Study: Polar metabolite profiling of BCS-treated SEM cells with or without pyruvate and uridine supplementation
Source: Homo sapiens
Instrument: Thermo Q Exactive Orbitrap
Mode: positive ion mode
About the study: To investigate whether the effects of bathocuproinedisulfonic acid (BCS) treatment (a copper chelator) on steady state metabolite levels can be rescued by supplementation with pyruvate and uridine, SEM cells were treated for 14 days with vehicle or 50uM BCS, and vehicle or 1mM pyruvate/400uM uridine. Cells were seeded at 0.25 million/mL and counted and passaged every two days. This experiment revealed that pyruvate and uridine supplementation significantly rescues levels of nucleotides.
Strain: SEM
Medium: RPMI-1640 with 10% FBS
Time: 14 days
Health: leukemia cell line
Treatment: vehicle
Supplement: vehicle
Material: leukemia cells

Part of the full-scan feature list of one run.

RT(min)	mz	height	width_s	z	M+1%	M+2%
18.42	456.810	1.2e5	9	-	-	-
18.42	496.829	9.0e4	9	-	-	-
18.42	646.753	7.9e4	8	-	-	-
18.42	562.773	7.8e4	8	-	-	-
18.42	412.845	7.7e4	9	-	-	-
18.42	706.689	6.9e4	8	-	-	-
18.42	540.793	6.9e4	8	-	-	-
18.42	518.810	6.7e4	9	-	-	-
18.42	686.769	6.2e4	8	-	-	-
18.42	558.827	6.1e4	6	-	-	-
18.42	602.792	6.0e4	9	-	-	-
18.42	414.818	5.7e4	8	-	-	-
18.42	664.788	5.0e4	11	-	-	-
18.42	123.080	4.2e4	101	-	-	-
18.42	172.116	4.1e4	98	-	-	-
18.44	350.846	2.6e5	9	-	-	-
18.44	494.766	2.2e5	9	-	-	-
18.44	80.953	1.5e5	17	-	-	-
18.44	308.854	1.5e5	9	-	-	-
18.44	600.729	1.0e5	8	-	-	-
18.44	534.759	9.0e4	8	-	-	-
18.44	328.864	8.8e4	11	-	-	-
18.44	578.747	6.5e4	6	-	-	-
18.44	374.825	6.4e4	9	-	-	-
18.44	421.333	6.2e4	112	-	-	-
18.44	196.937	6.2e4	11	-	-	-
18.44	702.744	6.1e4	6	-	-	-
18.44	618.762	5.1e4	6	-	-	-
18.44	640.745	4.7e4	6	-	-	-
18.44	496.765	4.5e4	6	-	-	-
18.44	158.117	4.3e4	97	-	-	-
18.44	211.169	3.8e4	97	-	-	-
18.47	388.801	3.5e5	9	-	-	-
18.47	428.793	2.4e5	9	-	-	-
18.47	163.075	1.4e5	115	-	-	-
18.47	144.921	1.2e5	12	-	-	-
18.47	450.802	1.2e5	9	-	-	-
18.47	240.885	9.7e4	11	-	-	-
18.47	472.784	9.3e4	9	-	-	-
18.47	616.699	7.9e4	6	-	-	-
